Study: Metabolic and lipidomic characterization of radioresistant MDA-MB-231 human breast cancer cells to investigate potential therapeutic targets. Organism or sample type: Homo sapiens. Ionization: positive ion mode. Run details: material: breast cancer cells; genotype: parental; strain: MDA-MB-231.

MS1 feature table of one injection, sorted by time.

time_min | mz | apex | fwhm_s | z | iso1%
0.88 | 1168.4 | 2.2e4 | 5 | - | -
0.88 | 719.5 | 2.2e4 | 2 | - | -
0.88 | 835.7 | 1.7e4 | 1 | - | -
0.88 | 1035.6 | 2.6e4 | 16 | - | -
0.88 | 1042.3 | 2.0e4 | 10 | - | -
0.88 | 763.4 | 2.0e4 | 9 | - | -
0.88 | 1070.2 | 1.9e4 | 3 | - | -
0.88 | 1069.4 | 1.9e4 | 7 | 1 | 78
0.88 | 1044.1 | 1.7e4 | 4 | - | -
0.88 | 1072.1 | 1.6e4 | 4 | - | -
0.88 | 895.5 | 2.9e4 | 11 | - | -
0.88 | 825.0 | 2.0e4 | 4 | - | -
0.88 | 748.7 | 1.9e4 | 1 | 1 | 73
0.88 | 575.9 | 1.8e4 | 8 | - | -
0.89 | 808.3 | 3.0e4 | 3 | - | -
0.89 | 564.2 | 2.8e4 | 5 | - | -
0.89 | 1034.0 | 2.2e4 | 9 | - | -
0.89 | 811.9 | 2.1e4 | 3 | - | -
0.89 | 721.6 | 2.0e4 | 1 | - | -
0.89 | 613.0 | 1.8e4 | 6 | - | -
0.89 | 625.0 | 1.7e4 | 7 | - | -
0.89 | 782.8 | 2.9e4 | 3 | - | -
0.89 | 592.6 | 2.7e4 | 5 | - | -
0.89 | 985.4 | 2.5e4 | 3 | - | -
0.89 | 1015.4 | 2.1e4 | 2 | - | -
0.89 | 834.1 | 2.0e4 | 7 | - | -
0.89 | 806.6 | 1.9e4 | 4 | - | -
0.89 | 724.4 | 1.8e4 | 1 | - | -
0.89 | 782.6 | 3.5e4 | 8 | - | -
0.89 | 610.2 | 2.8e4 | 6 | - | -
0.89 | 825.8 | 2.3e4 | 2 | - | -
0.89 | 734.5 | 3.4e4 | 6 | - | -
0.89 | 608.7 | 2.5e4 | 6 | - | -
0.89 | 834.7 | 2.3e4 | 4 | - | -
0.89 | 703.5 | 2.3e4 | 6 | - | -
0.89 | 1052.8 | 2.2e4 | 1 | 1 | 46
0.89 | 768.8 | 1.8e4 | 2 | - | -
0.89 | 1071.1 | 1.6e4 | 2 | - | -
0.89 | 817.5 | 2.6e4 | 1 | - | -
0.89 | 1014.7 | 2.0e4 | 3 | - | -
